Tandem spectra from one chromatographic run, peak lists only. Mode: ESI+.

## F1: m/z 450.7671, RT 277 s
strong (>30%): 62.9284 64.9271 67.0539 70.0647 87.0432 89.0592
medium (5-30%): 65.0383 69.0696 71.0493 71.0852 73.0277 73.0640 77.0380 79.0539 81.0694 91.0536 93.0690 95.0847 105.0699 109.0996 123.0800 133.0851

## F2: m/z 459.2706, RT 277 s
strong (>30%): 62.9285 64.9264 89.0591
medium (5-30%): 65.0371 67.0536 69.0695 70.0646 71.0484 71.0849 73.0280 77.0378 79.0543 80.0523 81.0687 87.0434 88.0752 90.9748 91.0538 93.0693 95.0846 113.0588 133.0848

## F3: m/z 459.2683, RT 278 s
strong (>30%): 62.9285 64.9269 67.0536 77.0380 89.0588
medium (5-30%): 65.0375 69.0690 70.0642 71.0488 73.0276 73.0638 79.0535 80.0520 81.0699 87.0430 88.0744 90.9767 91.0535 93.0681 95.0844 97.0644 133.0843

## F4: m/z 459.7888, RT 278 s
strong (>30%): 62.9285 64.9268 67.0537 70.0649 89.0592
medium (5-30%): 65.0379 69.0695 71.0483 73.0279 73.0644 77.0380 79.0532 80.0521 81.0693 83.0493 87.0430 91.0541 93.0699 95.0850 105.0691 133.0855 168.1383

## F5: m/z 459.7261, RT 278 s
strong (>30%): 62.9226 64.9206 67.0473 77.0308 89.0505
medium (5-30%): 65.0322 69.0631 70.0587 71.0420 71.0779 73.0209 79.0465 80.0453 81.0614 87.0349 88.0662 91.0448 93.0604 95.0752 105.0589 119.0729 133.0724

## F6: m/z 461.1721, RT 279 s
strong (>30%): 62.9227 64.9207 67.0475 70.0578 77.0312 87.0352 89.0507
medium (5-30%): 69.0624 71.0421 73.0213 73.0570 79.0461 80.0457 81.0619 88.0667 91.0452 93.0602 95.0757 105.0597 107.0742 133.0728 168.1230

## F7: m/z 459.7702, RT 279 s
strong (>30%): 62.9286 64.9268 67.0537 70.0649 77.0378 89.0589
medium (5-30%): 69.0691 71.0487 71.0848 73.0275 73.0643 79.0535 80.0534 81.0690 83.0491 87.0431 88.0754 91.0528 93.0690 95.0846 123.0792 133.0843

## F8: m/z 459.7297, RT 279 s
strong (>30%): 62.9227 64.9207 70.0583 89.0511
medium (5-30%): 65.0323 67.0478 69.0627 71.0422 71.0780 73.0207 73.0580 77.0311 79.0460 80.0447 81.0621 87.0353 91.0452 93.0592 95.0758 109.0909 133.0735 168.1215

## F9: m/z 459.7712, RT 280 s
strong (>30%): 62.9286 64.9268 77.0380 89.0590
medium (5-30%): 65.0381 67.0534 69.0693 70.0649 71.0492 71.0848 73.0281 79.0535 81.0693 83.0847 87.0436 88.0749 91.0536 93.0694 95.0844 107.0845 119.0844 133.0855

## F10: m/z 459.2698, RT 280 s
strong (>30%): 62.9285 64.9265 67.0536 77.0382 89.0592
medium (5-30%): 65.0378 69.0692 70.0648 71.0490 71.0854 73.0281 73.0644 79.0530 81.0690 87.0434 90.9764 91.0534 93.0687 95.0846 105.0692 106.0642 133.0848

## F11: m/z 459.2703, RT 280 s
strong (>30%): 62.9286 64.9265 70.0651 77.0382 89.0592
medium (5-30%): 65.0381 67.0538 69.0696 71.0482 71.0851 73.0279 79.0537 80.0540 81.0692 87.0440 88.0752 91.0532 93.0682 95.0842 105.0681 133.0843 168.1371

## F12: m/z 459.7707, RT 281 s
strong (>30%): 62.9286 64.9271 70.0654 89.0592 91.0533
medium (5-30%): 65.0385 67.0534 69.0691 71.0488 71.0850 73.0278 77.0378 79.0537 80.0522 81.0691 87.0438 88.0753 90.9756 105.0691 133.0858 168.1364 362.2681

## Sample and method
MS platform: 6540 Q-TOF LC/MS
Preparation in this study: Purified toxin standards analysed by reverse-phase LC-MS/MS on an Agilent 6540 Q-TOF.
Run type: standard
Material: azaspiracid AZA-8
Study: MetaboLights MTBLS599 - GNPS Marine toxins spectral database for dereplication purpose
MassIVE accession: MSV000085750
